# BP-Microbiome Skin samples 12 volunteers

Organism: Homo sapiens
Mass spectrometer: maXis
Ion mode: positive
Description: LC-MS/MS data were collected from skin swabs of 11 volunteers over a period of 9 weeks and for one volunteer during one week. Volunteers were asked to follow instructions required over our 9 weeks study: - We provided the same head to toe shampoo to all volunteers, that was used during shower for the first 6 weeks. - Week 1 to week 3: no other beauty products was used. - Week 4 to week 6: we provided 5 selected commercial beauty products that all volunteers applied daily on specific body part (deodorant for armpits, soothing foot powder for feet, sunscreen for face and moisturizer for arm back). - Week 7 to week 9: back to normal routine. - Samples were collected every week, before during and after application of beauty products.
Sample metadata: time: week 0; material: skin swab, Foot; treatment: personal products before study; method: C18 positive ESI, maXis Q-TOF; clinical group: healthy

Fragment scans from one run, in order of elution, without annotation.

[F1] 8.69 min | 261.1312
# very strong (above 60% of base peak)
261.1304
# medium (5-25%)
80.9463, 111.9635, 167.0715, 186.1137, 196.9885, 199.9936, 202.8601, 216.1371, 216.8333, 246.2225

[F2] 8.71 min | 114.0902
# very strong (above 60% of base peak)
114.0900
# strong (25-60%)
79.6726

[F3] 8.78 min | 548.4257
# very strong (above 60% of base peak)
115.1119, 173.1557, 214.1510, 320.9237, 536.9883, 539.9046
# strong (25-60%)
81.0393, 95.0109, 117.0927, 212.9110, 233.1780, 233.2014, 251.0558, 270.2219, 316.7140, 339.7420, 432.2050, 528.4965, 537.5054, 542.3938, 545.3642, 546.6137

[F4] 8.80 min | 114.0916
# very strong (above 60% of base peak)
114.0915
# medium (5-25%)
113.0684, 114.0641

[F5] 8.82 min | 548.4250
# very strong (above 60% of base peak)
115.1108, 174.1650, 195.1541, 255.1864, 270.0717, 270.2155, 301.7190, 487.3318, 525.8858, 542.3788
# strong (25-60%)
81.0376, 101.0966, 126.9745, 159.1383, 230.9182, 231.1959, 272.6981, 337.3427, 438.3474, 528.0854, 537.0079, 546.3917

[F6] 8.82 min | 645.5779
# very strong (above 60% of base peak)
645.5769
# strong (25-60%)
121.0121, 391.3133
# medium (5-25%)
108.0893, 133.9791, 173.1564, 185.1333, 199.2044, 214.2038, 251.8818, 254.0998, 256.9200, 273.2072, 303.8913, 309.2759, 327.7581, 328.2297, 423.1895, 443.3225, 471.6539, 473.1964, 529.5986

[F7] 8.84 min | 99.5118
# very strong (above 60% of base peak)
82.0680, 88.0046, 97.0074
# strong (25-60%)
97.9868

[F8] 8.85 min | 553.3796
# very strong (above 60% of base peak)
553.3796
# strong (25-60%)
83.0814, 97.1033, 117.0901, 214.1647, 308.1337, 527.9927, 535.4540, 541.9991, 542.3879, 550.9043
# medium (5-25%)
95.0108, 116.1134, 117.9629, 216.9210, 227.2414, 326.8373, 542.8787, 544.5057, 550.3930, 551.3768, 551.4253

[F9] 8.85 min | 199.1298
# very strong (above 60% of base peak)
199.1269
# strong (25-60%)
80.9499, 90.9758, 153.9599, 155.0645, 169.9383, 177.9526
# medium (5-25%)
84.9380, 184.1446

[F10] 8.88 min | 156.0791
# very strong (above 60% of base peak)
156.0802
# strong (25-60%)
114.0768, 137.9636
# medium (5-25%)
139.0375, 152.9577

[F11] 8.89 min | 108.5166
# very strong (above 60% of base peak)
80.9983

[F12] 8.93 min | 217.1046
# very strong (above 60% of base peak)
217.1043
# medium (5-25%)
80.9484, 84.8850, 90.9740, 132.9961, 133.0420, 134.9311, 137.0709, 148.9329, 148.9596, 151.9392, 157.0712, 158.9629, 174.9346, 175.0503, 176.0459, 176.8011, 176.9571, 177.1105, 181.0823, 185.0820, 198.1006

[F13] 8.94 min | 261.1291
# very strong (above 60% of base peak)
261.1311
# medium (5-25%)
108.0563, 139.9955, 150.1021, 186.1229, 191.0960, 206.0979, 216.1080, 219.1226, 244.8800, 245.1414
# weak (below 5%)
186.2332, 202.0766

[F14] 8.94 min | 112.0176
# very strong (above 60% of base peak)
83.0651, 88.9996, 98.0086, 109.0214, 110.0151
# strong (25-60%)
79.0864, 98.9594
# medium (5-25%)
100.0083

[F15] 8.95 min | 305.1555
# very strong (above 60% of base peak)
305.1580
# strong (25-60%)
80.9482, 113.0611, 138.9051, 171.0624, 188.1152, 200.9817, 203.1660, 235.1241, 240.8526, 263.0389, 272.1896, 286.1385, 286.2831, 288.1765
# medium (5-25%)
84.0883, 115.1111, 142.8988, 162.0758, 289.2744
# weak (below 5%)
158.8276, 230.0190

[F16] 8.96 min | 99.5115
# very strong (above 60% of base peak)
88.0046, 91.0289, 96.0698, 97.0102, 98.0065

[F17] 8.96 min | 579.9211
# very strong (above 60% of base peak)
115.1132, 117.0876, 173.1514, 185.1339, 231.1892, 272.1983
# strong (25-60%)
81.0318, 85.0993, 101.1106, 151.1046, 214.1565, 215.0220, 243.1787, 272.2320, 272.7062, 327.7579, 561.4648, 564.6441, 577.4377, 577.8762, 577.9416, 579.9229

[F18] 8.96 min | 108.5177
# very strong (above 60% of base peak)
108.5192
# strong (25-60%)
105.2417

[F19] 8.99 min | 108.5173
# very strong (above 60% of base peak)
99.5125, 100.5110
# strong (25-60%)
99.5357
# medium (5-25%)
89.4427, 104.2388

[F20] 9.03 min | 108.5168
# very strong (above 60% of base peak)
88.0028, 99.5136, 108.5154
# strong (25-60%)
98.3276

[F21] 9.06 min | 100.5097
# very strong (above 60% of base peak)
82.9402, 88.0066, 98.0069

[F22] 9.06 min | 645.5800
# very strong (above 60% of base peak)
645.5803
# medium (5-25%)
76.0766, 111.1300, 131.1024, 177.1132, 184.8955, 185.1334, 214.1545, 256.8183, 269.7290, 297.8780, 317.8794, 325.2081, 358.2648, 401.9449, 430.2817, 463.4016, 580.9203, 642.7330, 643.4811, 643.5627, 643.7111

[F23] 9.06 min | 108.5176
# very strong (above 60% of base peak)
99.5139, 108.5214
# medium (5-25%)
93.9829

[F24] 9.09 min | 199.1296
# very strong (above 60% of base peak)
199.1313
# strong (25-60%)
82.9461
# medium (5-25%)
126.0913, 155.9793, 173.1094, 181.9259, 181.9768

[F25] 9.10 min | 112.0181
# very strong (above 60% of base peak)
82.9999, 97.0133, 109.0192
# strong (25-60%)
99.0069, 99.9526, 100.0123, 101.0068, 109.0339, 110.0179

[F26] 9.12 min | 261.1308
# very strong (above 60% of base peak)
261.1295
# medium (5-25%)
99.0663, 135.1160, 175.1215, 178.0802, 200.1260, 202.1135, 218.1234, 245.1291
# weak (below 5%)
175.0978

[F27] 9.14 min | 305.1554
# very strong (above 60% of base peak)
305.1590
# strong (25-60%)
114.0982, 204.1648, 238.9008
# medium (5-25%)
156.8920, 164.9100, 214.0964, 217.8856, 237.9186, 248.1041, 257.2231, 261.1917, 263.8941, 288.1430, 289.1528

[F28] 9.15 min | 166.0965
# very strong (above 60% of base peak)
124.0874, 166.0948
# strong (25-60%)
86.0649, 107.0647, 119.9534, 121.9582, 125.0810, 125.0978, 125.9642, 126.1316, 149.0203, 150.0754
# medium (5-25%)
108.0543, 125.0288

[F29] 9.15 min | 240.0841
# very strong (above 60% of base peak)
85.1031, 123.9620, 163.1050, 172.0967, 173.0990, 175.0004, 194.0810, 240.0838
# strong (25-60%)
158.0858, 159.1234, 183.1130, 195.0765, 199.1008

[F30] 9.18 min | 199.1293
# very strong (above 60% of base peak)
82.9417, 133.9722, 182.9596
# strong (25-60%)
80.9445, 155.9794, 179.9765

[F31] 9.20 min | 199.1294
# very strong (above 60% of base peak)
199.1318
# strong (25-60%)
117.8659, 139.0493, 148.9815, 153.0611, 177.9528, 183.0485, 183.0888
# medium (5-25%)
129.9509, 158.9654, 174.9925, 175.9985, 182.0547, 185.1172
# weak (below 5%)
166.9893

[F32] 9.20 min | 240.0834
# very strong (above 60% of base peak)
172.0944
# strong (25-60%)
133.9699, 172.1365, 240.0842
# medium (5-25%)
87.0453, 89.0578, 90.9759, 133.0924, 137.1570, 145.1868, 160.0852, 167.1152, 222.9826, 230.0281
# weak (below 5%)
205.1942

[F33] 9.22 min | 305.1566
# very strong (above 60% of base peak)
305.1584
# medium (5-25%)
155.0598, 158.9605, 164.0661, 191.9986, 196.9692, 225.1281, 229.1901, 245.8860, 262.1435, 300.1606, 303.1423, 303.2302, 303.2578

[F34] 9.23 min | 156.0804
# very strong (above 60% of base peak)
156.0811
# strong (25-60%)
97.0623, 132.9870
# medium (5-25%)
87.0563, 137.0710, 139.0658

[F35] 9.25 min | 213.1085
# very strong (above 60% of base peak)
213.1103
# strong (25-60%)
130.0869, 159.0857, 185.1225, 195.1459
# medium (5-25%)
156.0887, 190.9614, 195.1194

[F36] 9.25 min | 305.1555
# very strong (above 60% of base peak)
305.1565
# strong (25-60%)
80.9392, 82.9438, 86.0704, 90.9778, 136.0858, 157.0463, 222.0603, 223.1043, 262.9035, 283.7058
# medium (5-25%)
90.8678, 91.0992, 113.0621, 169.0352, 178.9699, 234.0859, 236.8954, 236.9199, 246.1196, 260.0426, 260.8960

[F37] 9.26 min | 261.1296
# very strong (above 60% of base peak)
261.1325
# medium (5-25%)
101.0347, 116.9719, 184.0880, 186.1192, 189.1061, 200.1145, 218.1144, 233.1135, 246.1320
# weak (below 5%)
191.1125

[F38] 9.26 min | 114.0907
# very strong (above 60% of base peak)
114.0912
# medium (5-25%)
97.0681

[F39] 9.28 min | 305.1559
# very strong (above 60% of base peak)
305.1537
# strong (25-60%)
113.0659, 114.0662, 303.0706
# medium (5-25%)
91.0538, 118.9626, 128.9535, 140.9025, 147.9786, 180.9191, 202.1020, 221.0040, 230.1456, 246.9186, 258.9954, 264.9024, 267.0161, 282.0607

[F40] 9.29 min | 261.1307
# very strong (above 60% of base peak)
261.1305
# medium (5-25%)
80.9589, 135.0027, 186.1301, 200.1146, 201.1367, 204.1533, 243.0976
# weak (below 5%)
214.1952

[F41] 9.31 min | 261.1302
# very strong (above 60% of base peak)
261.1309
# medium (5-25%)
90.9740, 135.0119, 174.9767, 176.0037, 177.0100, 180.1099, 186.1084, 190.8817, 200.1286, 207.0636, 214.1428, 217.1584, 218.1438

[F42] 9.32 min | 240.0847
# very strong (above 60% of base peak)
172.0951
# strong (25-60%)
158.0788, 240.0824
# medium (5-25%)
87.0442, 90.9740, 107.0482, 173.0990, 176.9941, 179.0975, 180.9646, 186.2223, 222.1047, 223.1488, 224.9192

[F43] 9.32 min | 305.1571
# very strong (above 60% of base peak)
305.1572
# medium (5-25%)
107.9675, 111.1153, 113.0621, 116.0664, 138.9039, 149.1586, 154.0686, 206.1349, 206.9606, 212.2359, 220.0682, 236.1769, 236.9199, 249.1383, 257.8897, 263.8907, 280.9101, 284.0608, 288.0618, 289.1763, 302.3340

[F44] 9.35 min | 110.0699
# very strong (above 60% of base peak)
99.5113, 108.5185, 110.0712
# strong (25-60%)
101.5088
# medium (5-25%)
98.5169

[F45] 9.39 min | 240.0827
# very strong (above 60% of base peak)
172.0957
# strong (25-60%)
87.0543, 90.9720, 105.0440, 109.0982, 115.9764, 139.0913, 158.0814, 172.1169, 180.0644, 193.1155, 200.1313, 226.1251, 238.2291

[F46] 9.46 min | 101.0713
# very strong (above 60% of base peak)
101.0700
# strong (25-60%)
101.1078
# medium (5-25%)
100.0879, 101.0348

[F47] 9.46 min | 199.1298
# very strong (above 60% of base peak)
199.1281
# strong (25-60%)
160.0852, 177.9952, 180.8684
# medium (5-25%)
80.9446, 151.1073, 154.0983, 188.9668

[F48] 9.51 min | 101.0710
# very strong (above 60% of base peak)
101.0728
# medium (5-25%)
95.2125

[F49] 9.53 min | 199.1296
# very strong (above 60% of base peak)
199.1288
# medium (5-25%)
136.9707, 140.0872, 143.1222, 145.0789, 148.9741, 150.0655, 150.9850, 162.9094, 174.1020, 177.9553

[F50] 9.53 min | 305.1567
# very strong (above 60% of base peak)
305.1551
# strong (25-60%)
75.0932, 82.9455, 113.0620, 115.9636
# medium (5-25%)
235.8958, 238.1667, 239.9617

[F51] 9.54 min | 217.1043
# very strong (above 60% of base peak)
217.1065
# medium (5-25%)
80.9490, 90.9788, 158.0845
# weak (below 5%)
82.9456, 107.9675, 133.9357, 134.0688, 135.9255, 144.1109, 145.0957, 148.9353, 148.9887, 150.9362, 160.0877, 161.0208, 172.0967, 177.0946, 191.0768, 200.0808, 200.1183, 201.0746

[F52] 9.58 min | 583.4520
# very strong (above 60% of base peak)
583.4482
# strong (25-60%)
101.0587, 133.0855, 209.2002
# medium (5-25%)
96.9233, 167.0998, 184.9846, 200.9366, 215.2730, 226.9510, 251.9514, 256.9615, 280.8268, 284.2686, 297.9808, 327.2115, 331.1753, 361.1111, 444.8727, 463.2431, 539.4202, 548.8427

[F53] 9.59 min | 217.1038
# very strong (above 60% of base peak)
217.1039
# medium (5-25%)
80.9473, 90.9752, 133.0763, 141.8350, 148.9863, 149.0130, 158.0768, 172.0987, 200.9225
# weak (below 5%)
82.9456, 109.0775, 133.9354, 148.0850, 150.9386, 162.1036, 175.1029, 177.1063, 192.9665, 200.1202, 207.8223

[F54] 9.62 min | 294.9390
# very strong (above 60% of base peak)
226.9532
# strong (25-60%)
82.9402, 90.9764, 141.1126, 158.9658, 172.0856, 178.0562, 183.0134, 211.0905, 252.1438, 293.2194
# medium (5-25%)
109.1045, 199.9965, 208.8868, 231.9495, 239.0020, 251.0938

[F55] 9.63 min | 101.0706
# very strong (above 60% of base peak)
101.0712
# strong (25-60%)
98.0105

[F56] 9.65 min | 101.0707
# very strong (above 60% of base peak)
101.0698
# strong (25-60%)
101.1007

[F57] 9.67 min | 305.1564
# very strong (above 60% of base peak)
305.1561
# strong (25-60%)
82.9449, 120.9898, 138.9071, 154.1452, 164.0330, 201.1001, 209.1916, 235.8960, 237.8694, 245.0947, 249.1102, 264.1976, 289.1966
# medium (5-25%)
80.9470, 218.1027, 262.1756, 263.8940, 264.0910

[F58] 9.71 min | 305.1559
# very strong (above 60% of base peak)
305.1555
# medium (5-25%)
80.9445, 88.0737, 90.9740, 118.9669, 136.0858, 155.1438, 161.0953, 167.9952, 168.0751, 184.8873, 216.9006, 220.9360, 221.0956, 258.8130, 281.9138, 303.1883

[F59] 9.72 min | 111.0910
# very strong (above 60% of base peak)
111.0920
# strong (25-60%)
111.0665, 111.1321
# medium (5-25%)
110.0746, 111.0523

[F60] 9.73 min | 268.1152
# very strong (above 60% of base peak)
172.0967, 186.1120, 268.1143
# medium (5-25%)
82.9402, 86.0594, 87.0456, 88.0178, 101.0604, 154.0267, 158.8953, 172.1223, 172.8063, 174.0996, 187.1150, 189.8040, 200.8578, 208.0890, 208.1091, 208.8898, 224.9730, 252.1124, 253.9813

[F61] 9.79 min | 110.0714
# very strong (above 60% of base peak)
110.0718
# medium (5-25%)
106.0120

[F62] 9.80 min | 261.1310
# very strong (above 60% of base peak)
261.1310
# medium (5-25%)
160.0876, 172.1012, 186.1163, 190.0832, 200.1251, 202.0906, 204.0594
# weak (below 5%)
132.9891, 139.0515, 148.0898, 175.0318, 197.1475, 203.0384, 246.0228, 258.8513

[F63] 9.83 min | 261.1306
# very strong (above 60% of base peak)
261.1308
# medium (5-25%)
90.9759, 116.9999, 172.0962, 175.0951, 176.0750, 191.0906, 191.1291, 221.1371, 225.1459, 238.9745
# weak (below 5%)
186.9773, 215.1827
